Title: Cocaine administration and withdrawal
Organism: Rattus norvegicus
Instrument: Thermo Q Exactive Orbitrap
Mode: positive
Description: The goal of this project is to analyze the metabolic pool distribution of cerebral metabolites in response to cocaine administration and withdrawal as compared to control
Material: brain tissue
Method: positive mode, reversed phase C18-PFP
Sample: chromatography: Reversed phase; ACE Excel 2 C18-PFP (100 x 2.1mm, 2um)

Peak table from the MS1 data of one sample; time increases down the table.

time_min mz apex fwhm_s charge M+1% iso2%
6.17 658.3 9.5e4 6 1 54 -
6.17 205.0 9.0e4 6 - - -
6.17 423.1 6.6e4 3 1 34 27
6.17 537.4 3.8e4 4 - - -
6.17 684.0 3.7e4 5 1 57 -
6.20 865.0 4.0e4 3 - - -
6.20 254.8 6.5e4 11 - - -
6.20 634.4 3.3e4 4 - - -
6.21 186.9 1.5e5 14 - - -
6.21 155.1 9.6e4 11 - - -
6.21 251.1 6.5e4 18 - - -
6.21 638.2 6.2e4 6 1 64 -
6.21 641.4 5.2e4 10 - - -
6.21 279.1 4.3e4 11 - - -
6.21 237.1 3.5e4 21 - - -
6.22 141.2 1.5e5 16 - - -
6.22 256.2 4.3e4 3 - - -
6.23 268.7 1.2e5 10 - - -
6.23 300.9 3.3e4 4 - - -
6.24 253.1 3.9e4 9 - - -
6.24 274.9 3.3e4 9 - - -
6.25 260.9 3.3e4 4 - - -
6.26 206.7 1.1e5 2 - - -
6.26 200.9 9.8e4 4 - - -
6.26 176.2 4.7e4 3 - - -
6.26 276.9 3.2e4 4 - - -
6.27 212.8 6.8e4 13 - - -
6.27 172.2 6.2e4 4 - - -
6.27 202.1 4.2e4 11 - - -
6.27 222.2 4.0e4 22 - - -
6.28 165.0 1.2e5 18 - - -
6.28 198.1 1.0e5 16 - - -
6.28 216.2 6.3e4 5 - - -
6.28 200.1 4.9e4 8 - - -
6.28 246.1 3.2e4 7 - - -
6.28 937.0 3.2e4 2 - - -
6.28 116.2 1.3e5 7 - - -
6.28 220.1 4.9e4 9 - - -
6.28 221.2 4.6e4 7 - - -
6.28 239.1 3.3e4 11 - - -
